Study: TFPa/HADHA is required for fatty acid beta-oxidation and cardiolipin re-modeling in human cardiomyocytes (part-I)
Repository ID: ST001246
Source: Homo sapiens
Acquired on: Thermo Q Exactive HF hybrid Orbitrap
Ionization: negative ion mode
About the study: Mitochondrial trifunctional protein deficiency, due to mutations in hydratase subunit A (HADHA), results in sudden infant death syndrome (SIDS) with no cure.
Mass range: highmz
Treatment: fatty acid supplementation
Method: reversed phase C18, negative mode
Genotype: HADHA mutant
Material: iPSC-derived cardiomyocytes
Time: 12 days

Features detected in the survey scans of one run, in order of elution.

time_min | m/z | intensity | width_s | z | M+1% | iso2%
8.44 | 1445.9468 | 3.7e6 | 4 | 1 | 88 | -
8.44 | 1527.9466 | 3.9e5 | 4 | 1 | 90 | -
8.44 | 1467.9283 | 1.7e5 | 4 | 1 | 96 | -
8.44 | 1609.9589 | 1.4e5 | 3 | 1 | 81 | 47
8.47 | 1526.0095 | 2.1e5 | 5 | 1 | 87 | -
8.47 | 1630.9558 | 1.4e5 | 5 | - | - | -
8.48 | 1473.9745 | 4.8e6 | 9 | - | - | -
8.48 | 1529.9224 | 4.9e5 | 8 | 1 | 88 | 80
8.48 | 1487.9320 | 1.8e5 | 6 | - | - | -
8.50 | 1449.9807 | 4.7e7 | 4 | 1 | 89 | 42
8.50 | 1471.9618 | 9.1e6 | 6 | 1 | 92 | -
8.50 | 1554.9687 | 7.6e5 | 6 | - | - | -
8.50 | 1547.9475 | 4.2e5 | 5 | 1 | 87 | -
8.50 | 1539.9472 | 3.4e5 | 6 | - | - | -
8.50 | 1450.1947 | 3.2e5 | 4 | 1 | 87 | 35
8.50 | 1449.7668 | 3.1e5 | 4 | 1 | 78 | -
8.50 | 1534.9523 | 2.6e5 | 7 | - | - | -
8.50 | 1532.9221 | 2.2e5 | 8 | - | - | -
8.50 | 1635.9688 | 2.1e5 | 7 | 1 | 98 | -
8.50 | 1488.9302 | 1.7e5 | 5 | - | - | -
8.50 | 1629.9473 | 1.6e5 | 4 | - | - | -
8.52 | 1557.9398 | 3.6e5 | 10 | - | - | -
8.52 | 1493.9418 | 3.2e5 | 6 | 1 | 79 | -
8.52 | 1540.9545 | 3.1e5 | 6 | 1 | 54 | -
8.52 | 1450.8134 | 2.5e5 | 5 | - | - | -
8.52 | 1535.9634 | 2.1e5 | 6 | 1 | 46 | -
8.52 | 1455.9929 | 1.5e5 | 4 | - | - | -
8.52 | 1621.9575 | 1.6e5 | 6 | 1 | 87 | 47
8.53 | 1549.9602 | 1.6e5 | 5 | - | - | -
8.53 | 1553.9667 | 8.5e5 | 6 | - | - | -
8.53 | 1555.9555 | 5.1e5 | 9 | 1 | 107 | -
8.53 | 1450.1525 | 2.0e5 | 5 | 1 | 78 | -
8.55 | 1558.9397 | 1.9e5 | 10 | 1 | 47 | -
8.58 | 1475.9960 | 8.7e6 | 7 | 1 | 92 | 44
8.58 | 1582.9591 | 2.2e5 | 7 | - | - | -
8.58 | 1497.9775 | 2.7e6 | 6 | 1 | 93 | -
8.58 | 1579.9832 | 3.2e5 | 6 | 1 | 85 | 62
8.60 | 1583.9585 | 1.6e5 | 7 | - | - | -
8.62 | 1437.9822 | 2.3e5 | 5 | 1 | 89 | -
8.70 | 1526.0054 | 3.0e5 | 8 | - | - | -
8.71 | 1523.9956 | 6.7e5 | 5 | 1 | 99 | -
8.71 | 1374.9527 | 3.0e5 | 7 | - | - | -
8.72 | 1399.9650 | 3.5e6 | 5 | 1 | 86 | 39
8.72 | 1502.0116 | 2.2e6 | 6 | 1 | 95 | 45
8.72 | 1421.9475 | 1.0e6 | 5 | 1 | 85 | -
8.72 | 1373.9493 | 3.3e5 | 7 | - | - | -
8.72 | 1506.9234 | 2.6e5 | 6 | - | - | -
8.75 | 1427.9877 | 6.8e6 | 6 | 1 | 33 | -
8.75 | 1447.9624 | 4.3e6 | 6 | 1 | 88 | -
8.75 | 1529.9573 | 4.4e5 | 5 | 1 | 90 | -
8.75 | 1505.9216 | 3.0e5 | 5 | - | - | -
8.75 | 1507.9204 | 2.5e5 | 5 | - | - | -
8.75 | 1515.9484 | 1.9e5 | 7 | 1 | 93 | 36
8.75 | 1469.9429 | 1.9e5 | 5 | 1 | 80 | -
8.75 | 1510.9525 | 1.5e5 | 6 | 1 | 92 | -
8.78 | 1425.9814 | 1.7e7 | 5 | 1 | 87 | -
8.78 | 1429.9936 | 5.6e5 | 6 | - | - | -
8.78 | 1532.9390 | 5.4e5 | 9 | 1 | 63 | -
8.78 | 1528.0262 | 2.8e5 | 7 | - | - | -
8.78 | 1551.9652 | 1.6e5 | 7 | - | - | -
8.80 | 1451.9962 | 4.7e7 | 5 | 1 | 89 | 43
8.80 | 1473.9772 | 9.3e6 | 5 | 1 | 94 | 54
8.80 | 1555.9813 | 9.3e5 | 5 | 1 | 90 | 52
8.80 | 1531.9380 | 4.3e5 | 8 | - | - | -
8.80 | 1558.9594 | 4.2e5 | 9 | - | - | -
8.80 | 1541.9643 | 3.2e5 | 5 | 1 | 85 | 49
8.80 | 1451.7819 | 3.1e5 | 5 | - | - | -
8.80 | 1452.2107 | 3.0e5 | 5 | 1 | 76 | -
8.80 | 1529.0275 | 2.9e5 | 7 | - | - | -
8.80 | 1495.9604 | 2.5e5 | 7 | 1 | 99 | -
8.80 | 1534.9345 | 2.2e5 | 8 | - | - | -
8.80 | 1537.9759 | 2.2e5 | 6 | - | - | -
8.80 | 1638.9948 | 1.6e5 | 7 | - | - | -
8.80 | 1489.9480 | 1.7e5 | 5 | 1 | 93 | -
8.81 | 1637.9895 | 1.8e5 | 7 | - | - | -
8.81 | 1631.9712 | 1.6e5 | 5 | - | - | -
8.81 | 1457.0099 | 4.7e5 | 5 | - | - | -
8.81 | 1549.9642 | 3.9e5 | 5 | 1 | 96 | -
8.81 | 1452.7825 | 2.6e5 | 5 | 1 | 51 | -
8.81 | 1536.9697 | 2.5e5 | 7 | - | - | -
8.82 | 1452.8319 | 2.0e5 | 3 | 1 | 51 | -
8.83 | 1623.9673 | 1.7e5 | 5 | - | - | -
8.88 | 1478.0113 | 8.4e6 | 7 | 1 | 93 | 45
8.88 | 1499.9930 | 2.4e6 | 7 | - | - | -
8.88 | 1559.9583 | 3.0e5 | 10 | 1 | 56 | -
8.90 | 1500.9965 | 2.2e6 | 7 | - | - | -
8.90 | 1504.0269 | 1.0e6 | 12 | 1 | 88 | 42
8.90 | 1526.0101 | 3.3e5 | 12 | - | - | -
8.90 | 1581.9988 | 3.1e5 | 6 | 1 | 93 | 61
8.90 | 1584.9740 | 2.3e5 | 6 | - | - | -
8.91 | 1585.9738 | 1.8e5 | 6 | - | - | -
8.93 | 1527.0140 | 2.9e5 | 11 | - | - | -
8.93 | 1439.9981 | 2.0e5 | 6 | 1 | 90 | 41
9.05 | 1376.9684 | 2.4e5 | 7 | - | - | -
9.07 | 1449.9782 | 2.8e6 | 6 | 1 | 90 | -
9.07 | 1401.9808 | 2.2e6 | 6 | 1 | 84 | 39
9.07 | 1423.9634 | 6.6e5 | 6 | 1 | 85 | -
9.07 | 1531.9757 | 3.5e5 | 5 | 1 | 92 | -
9.07 | 1375.9656 | 3.1e5 | 7 | - | - | -
9.07 | 1507.9360 | 2.6e5 | 5 | 1 | 100 | 84
9.08 | 1431.0064 | 1.2e6 | 6 | 1 | 26 | 6
9.10 | 1427.9974 | 9.5e6 | 6 | 1 | 85 | 41
9.10 | 1533.9550 | 3.6e5 | 7 | 1 | 112 | 85
9.11 | 1478.0027 | 2.4e6 | 7 | - | - | -
9.11 | 1557.9979 | 4.7e5 | 6 | 1 | 102 | -
9.12 | 1459.0269 | 1.6e5 | 6 | - | - | -
9.13 | 1551.9829 | 1.8e5 | 6 | - | - | -
9.13 | 1543.9807 | 1.7e5 | 7 | 1 | 102 | -
9.14 | 1454.0122 | 1.7e7 | 6 | 1 | 90 | 42
9.14 | 1475.9932 | 4.6e6 | 6 | 1 | 91 | -
9.14 | 1498.9769 | 1.8e5 | 7 | - | - | -
9.14 | 1538.9876 | 1.6e5 | 7 | - | - | -
9.14 | 1640.0059 | 1.5e5 | 7 | - | - | -
9.16 | 1560.9730 | 3.5e5 | 8 | 1 | 84 | 37
9.16 | 1559.9914 | 3.1e5 | 7 | - | - | -
9.16 | 1497.9739 | 2.0e5 | 6 | - | - | -
9.16 | 1552.9828 | 1.5e5 | 6 | - | - | -
9.16 | 1481.0308 | 3.3e6 | 6 | - | - | -
9.19 | 1482.0339 | 1.6e6 | 6 | 1 | 36 | 9
9.19 | 1480.0269 | 3.6e6 | 6 | - | - | -
9.19 | 1502.0091 | 1.1e6 | 6 | 1 | 91 | -
9.19 | 1506.0422 | 4.2e5 | 7 | - | - | -
9.19 | 1584.0152 | 1.4e5 | 6 | 1 | 91 | 59
9.20 | 1507.0471 | 3.4e5 | 8 | 1 | 49 | 17
9.37 | 1426.9830 | 8.4e5 | 5 | 1 | 53 | -
9.39 | 1403.9972 | 3.0e6 | 6 | 1 | 85 | 39
9.39 | 1425.9794 | 9.8e5 | 6 | - | - | -
9.39 | 1510.9564 | 1.5e5 | 6 | 1 | 80 | -
9.43 | 1456.0286 | 3.5e6 | 4 | 1 | 86 | 42
9.43 | 1430.0133 | 2.6e6 | 5 | 1 | 86 | 41
9.43 | 1478.0096 | 1.2e6 | 4 | 1 | 91 | 61
9.43 | 1451.9946 | 9.2e5 | 5 | 1 | 87 | 72
9.43 | 1560.0163 | 1.5e5 | 4 | 1 | 90 | -
9.43 | 1535.9707 | 1.4e5 | 6 | 1 | 114 | 95
9.47 | 1482.0432 | 7.2e5 | 6 | 1 | 88 | 46
9.47 | 1504.0262 | 2.6e5 | 5 | 1 | 86 | -
9.74 | 1432.0292 | 2.2e5 | 6 | 1 | 85 | 40
9.78 | 1458.0444 | 1.5e5 | 6 | 1 | 83 | 42
11.91 | 1266.0358 | 1.4e5 | 2 | 1 | 33 | 8
11.92 | 1264.0290 | 3.0e5 | 2 | 1 | 99 | -
12.05 | 1222.9145 | 2.7e5 | 12 | 1 | 99 | 59
12.05 | 1262.0122 | 2.1e5 | 2 | 1 | 101 | 47
12.15 | 1304.1685 | 1.2e6 | 2 | 1 | 101 | 53
12.15 | 1290.1528 | 5.7e5 | 2 | 1 | 103 | 49
12.15 | 1280.1240 | 5.3e5 | 2 | 1 | 103 | 77
12.15 | 1247.9336 | 3.5e5 | 14 | 1 | 103 | 73
12.15 | 1205.8882 | 2.3e5 | 11 | 1 | 99 | 72
12.18 | 1326.1891 | 1.9e5 | 2 | 1 | 104 | 60
12.21 | 1372.2293 | 3.5e6 | 2 | 1 | 109 | 60
12.21 | 1358.2144 | 1.7e6 | 2 | 1 | 109 | 55
12.21 | 1348.1863 | 1.4e6 | 2 | 1 | 106 | 86
12.21 | 1376.2174 | 2.4e5 | 2 | 1 | 52 | 16
12.27 | 1440.2937 | 3.1e6 | 2 | 1 | 115 | 64
12.27 | 1426.2782 | 1.4e6 | 2 | 1 | 111 | 64
12.27 | 1416.2494 | 1.1e6 | 2 | 1 | 112 | 90
12.27 | 1256.0509 | 5.0e5 | 16 | 1 | 103 | -
12.27 | 1330.0937 | 4.3e5 | 20 | - | - | -
12.27 | 1484.2241 | 1.9e5 | 25 | - | - | -
12.30 | 1370.1373 | 1.0e6 | 20 | 1 | 107 | 75
12.30 | 1328.0904 | 5.6e5 | 20 | 1 | 107 | -
12.30 | 1258.0548 | 3.2e5 | 16 | 1 | 46 | 16
12.30 | 1331.0944 | 2.1e5 | 20 | 1 | 42 | -
12.30 | 1553.3060 | 2.0e5 | 22 | 1 | 74 | 42
12.30 | 1406.1067 | 2.0e5 | 14 | 1 | 98 | 98
12.30 | 1442.1776 | 1.8e5 | 24 | 1 | 123 | 97
12.30 | 1430.0964 | 1.6e5 | 21 | 1 | 121 | 97
12.30 | 1292.0282 | 1.6e5 | 11 | 1 | 101 | 86
12.31 | 1508.3562 | 7.6e5 | 2 | 1 | 120 | 71
12.31 | 1494.3406 | 3.6e5 | 2 | 1 | 122 | 74
12.31 | 1484.3135 | 2.8e5 | 2 | 1 | 111 | 98
12.35 | 1486.2271 | 1.6e5 | 25 | - | - | -
12.38 | 1485.2264 | 2.1e5 | 27 | - | - | -
12.40 | 1552.3038 | 1.7e5 | 27 | - | - | -
12.44 | 1208.3000 | 4.9e5 | 3 | 1 | 93 | 44
12.44 | 1222.3150 | 4.7e5 | 3 | 1 | 93 | -
12.45 | 1224.3221 | 2.1e5 | 3 | - | - | -
12.47 | 1250.3459 | 4.2e5 | 4 | 1 | 92 | -
12.47 | 1236.3305 | 2.2e5 | 4 | 1 | 92 | 42
12.48 | 1252.3529 | 1.9e5 | 4 | - | - | -
12.49 | 1264.3615 | 4.4e5 | 3 | 1 | 94 | 47
12.51 | 1292.3926 | 4.2e5 | 3 | 1 | 99 | 50
12.51 | 1307.4117 | 4.1e5 | 4 | - | - | -
12.51 | 1278.3772 | 2.1e5 | 4 | 1 | 95 | 51
12.53 | 1306.4083 | 4.2e5 | 4 | - | - | -
12.53 | 1308.4152 | 2.0e5 | 4 | 1 | 31 | 9
12.55 | 1334.4394 | 2.7e5 | 4 | 1 | 108 | 53
12.56 | 1348.4549 | 3.0e5 | 4 | 1 | 107 | 57
12.57 | 1377.4896 | 2.7e5 | 4 | - | - | -
12.57 | 1362.4706 | 1.5e5 | 4 | 1 | 104 | 50
12.59 | 1376.4861 | 2.5e5 | 4 | - | - | -
12.59 | 1390.5015 | 2.4e5 | 3 | 1 | 111 | -
12.59 | 1392.5084 | 1.5e5 | 3 | 1 | 35 | 11
12.59 | 1378.4931 | 1.4e5 | 4 | - | - | -
12.62 | 1432.5492 | 1.9e5 | 4 | 1 | 103 | 58
12.62 | 1418.5337 | 1.8e5 | 4 | 1 | 111 | 58
